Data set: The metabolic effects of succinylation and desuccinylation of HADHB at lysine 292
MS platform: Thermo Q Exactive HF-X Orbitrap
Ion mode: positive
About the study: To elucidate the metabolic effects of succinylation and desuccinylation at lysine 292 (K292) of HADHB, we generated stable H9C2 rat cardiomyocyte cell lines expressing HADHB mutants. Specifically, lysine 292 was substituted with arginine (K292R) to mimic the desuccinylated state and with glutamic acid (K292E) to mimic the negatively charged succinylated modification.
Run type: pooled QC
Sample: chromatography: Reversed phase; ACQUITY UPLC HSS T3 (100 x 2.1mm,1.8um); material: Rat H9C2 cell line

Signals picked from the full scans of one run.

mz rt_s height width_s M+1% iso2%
85.0766 99 3.0e6 3 - -
291.2523 99 2.3e6 43 - -
181.9928 99 1.8e6 26 - -
222.1699 99 1.5e6 19 - -
169.0858 99 1.0e6 7 - -
169.9776 99 9.7e5 19 - -
161.0960 99 9.5e5 13 - -
90.5265 99 7.5e6 115 - -
252.1095 99 6.4e6 7 - -
195.0057 99 2.6e6 83 - -
121.0779 99 2.2e6 4 - -
143.0339 99 1.5e6 26 - -
251.0471 99 9.6e5 4 - -
163.1243 99 9.4e5 11 - -
199.1690 100 3.3e6 100 - -
187.1442 100 2.6e6 18 - -
155.1068 100 2.4e6 44 - -
536.1646 100 2.2e6 5 - -
129.0914 100 2.0e6 46 - -
77.0391 100 1.8e6 6 - -
166.6528 100 1.3e6 4 - -
185.1531 100 1.2e6 10 - -
129.0662 100 1.1e6 14 - -
116.5243 100 1.1e6 8 - -
246.1450 100 1.0e6 13 - -
186.0758 101 1.7e6 19 - -
131.1178 102 6.5e6 79 - -
164.0741 102 6.2e6 11 - -
214.9875 102 3.8e6 56 - -
166.0551 102 3.4e6 4 - -
262.8080 102 1.6e6 10 - -
102.1198 102 1.1e6 11 - -
166.1126 102 4.0e6 4 - -
127.1117 102 2.7e6 70 - -
330.0090 102 2.5e6 11 - -
226.0240 102 1.8e6 10 - -
106.0654 102 1.7e6 10 - -
121.0783 103 3.7e6 6 - -
204.0874 103 3.4e6 7 - -
272.1101 103 3.3e6 6 - -
190.0863 103 2.8e6 9 - -
250.1289 103 2.8e6 8 - -
192.7883 103 2.0e6 12 - -
415.2078 103 1.9e6 6 - -
85.0654 103 1.6e6 22 - -
138.0913 104 9.1e6 10 - -
102.6173 104 4.7e6 54 - -
198.0038 104 3.2e6 60 - -
79.0549 104 2.1e6 11 - -
148.0755 104 1.6e6 11 - -
146.0194 104 1.5e6 35 - -
138.0552 104 1.5e6 17 - -
239.0902 104 1.3e6 28 - -
444.2381 104 1.0e6 5 - -
144.0804 105 8.8e6 9 - -
93.0703 105 6.6e6 10 - -
121.0649 105 4.9e6 12 - -
119.0734 105 4.4e6 9 - -
203.1391 105 3.5e6 16 - -
105.0702 105 3.3e6 10 - -
140.0020 105 3.1e6 73 - -
164.0424 105 2.6e6 58 - -
77.0395 105 2.5e6 7 - -
88.0221 105 1.6e6 8 - -
328.2112 105 1.4e6 7 - -
167.0832 105 7.8e6 7 - -
185.0493 105 5.1e6 8 - -
102.0471 105 3.9e6 10 - -
144.0656 105 2.7e6 50 - -
209.0921 105 2.4e6 11 - -
207.1128 105 2.4e6 12 - -
96.0530 105 1.9e6 9 - -
335.2784 105 1.9e6 21 - -
119.0688 105 1.8e6 11 - -
300.5113 105 1.4e6 5 - -
684.1979 105 1.3e6 15 - -
280.0270 105 1.3e6 7 - -
167.1064 106 2.3e6 21 - -
134.0270 106 2.0e6 10 - -
166.6468 106 1.6e6 12 - -
633.7856 107 2.2e6 7 72 -
196.0038 107 2.0e6 46 - -
115.0391 107 1.5e6 6 - -
139.9822 107 1.3e6 11 - -
89.0796 107 1.1e6 29 - -
127.0502 108 4.3e6 8 - -
129.1276 108 2.3e6 79 - -
280.1293 108 2.2e6 7 - -
99.0446 108 2.1e6 68 - -
301.6881 108 1.1e6 6 - -
137.0711 108 9.8e5 10 - -
328.1383 108 3.3e6 12 - -
446.1197 108 1.3e6 12 - -
124.0394 108 1.2e6 28 - -
229.0989 108 9.9e5 10 - -
225.1326 108 9.2e5 8 - -
438.9005 109 1.4e6 10 85 -
297.0824 109 1.0e6 12 - -
299.0616 109 9.0e5 22 - -
255.2322 109 8.0e5 17 - -
215.0483 110 3.5e6 28 - -
201.4613 110 2.7e6 9 53 -
310.1291 110 1.8e6 10 - -
204.2267 110 1.4e6 40 - -
344.5335 110 1.3e6 7 - -
131.9744 110 1.0e6 12 - -
196.0688 110 9.2e5 4 - -
250.1284 110 8.3e5 7 - -
186.9953 111 2.8e6 29 - -
177.1025 111 1.8e6 10 - -
132.0657 111 1.4e6 61 - -
328.0106 111 1.1e6 20 - -
127.0869 111 1.1e6 26 - -
177.1637 111 9.2e5 24 - -
125.0712 111 8.8e5 10 - -
110.0256 111 7.9e5 13 - -
271.6684 111 4.8e6 5 27 -
109.0452 111 1.6e6 11 - -
256.7888 111 1.6e6 10 - -
201.0889 111 1.4e6 28 - -
169.0606 111 1.1e6 10 - -
133.1056 111 1.0e6 20 - -
124.0591 111 9.8e5 20 - -
123.0448 111 8.7e5 19 - -
233.0996 111 7.4e5 9 - -
620.9340 112 5.0e6 57 - -
224.6314 112 1.6e6 5 - -
147.1685 112 1.0e6 17 - -
125.0599 112 8.9e5 25 - -
97.0401 112 8.5e5 19 - -
100.5105 112 7.8e5 8 - -
103.0506 112 7.8e5 10 - -
162.0761 112 7.4e5 10 - -
225.1180 112 7.3e5 7 - -
304.1830 113 4.1e6 6 58 -
508.0046 113 3.7e6 36 19 -
212.1183 113 3.3e6 9 - -
221.0924 113 1.5e6 10 - -
268.9978 113 1.3e6 25 - -
277.1493 113 1.3e6 8 - -
163.1244 113 8.8e5 17 - -
387.6993 113 8.6e5 4 - -
81.0534 113 8.3e5 4 - -
130.1592 113 8.0e5 16 - -
143.0701 113 8.0e5 17 - -
104.9928 113 8.8e6 94 - -
343.8651 113 4.6e6 11 55 -
180.1175 113 1.8e6 7 - -
165.0512 113 1.7e6 106 - -
119.0859 113 1.1e6 26 - -
520.1401 113 1.1e6 25 - -
236.9567 113 9.5e5 22 - -
198.0976 113 9.0e5 25 - -
164.0297 113 7.9e5 7 - -
396.0906 114 5.4e6 12 - -
591.9811 114 3.0e6 59 - -
261.1437 114 2.3e6 9 - -
401.2123 114 1.6e6 3 - -
158.0129 114 1.2e6 16 - -
262.1730 114 1.2e6 7 - -
621.9387 114 1.1e6 25 - -
329.1995 114 1.0e6 4 - -
231.0836 114 7.8e5 8 - -
338.3414 114 7.8e5 7 - -
257.1603 115 3.4e6 4 - -
253.1437 115 1.9e6 6 - -
497.1137 115 1.3e6 10 - -
658.8898 115 1.2e6 19 - -
350.9867 115 1.1e6 8 - -
153.0111 115 9.7e5 22 - -
243.1344 115 9.7e5 10 - -
174.1127 115 9.2e5 19 - -
183.1010 115 8.9e5 21 - -
281.1072 115 8.0e5 3 - -
257.6609 116 1.8e6 7 - -
175.0864 116 1.2e6 8 - -
231.2070 116 1.1e6 7 - -
597.2724 116 8.8e5 4 - -
137.0961 116 8.2e5 21 - -
150.0583 116 7.8e5 14 - -
152.0705 116 7.5e5 18 - -
257.4096 117 3.2e6 7 - -
208.6475 117 1.9e6 8 - -
344.5818 117 1.9e6 7 - -
195.1143 117 1.2e6 8 - -
187.0646 117 1.0e6 23 - -
534.6156 117 1.9e6 4 123 -
397.0918 117 1.0e6 9 - -
202.9698 117 8.4e5 22 - -
113.0170 117 7.9e5 17 - -
351.6327 117 7.6e5 3 - -
688.1551 118 2.5e6 9 - -
478.7839 118 1.9e6 4 - -
143.0339 118 1.4e6 28 - -
357.0972 118 1.2e6 9 - -
185.1537 118 7.6e5 13 - -
146.1176 119 6.4e6 9 - -
354.0776 119 2.3e6 10 - -
201.1597 119 2.3e6 4 - -
234.0797 119 2.2e6 13 - -
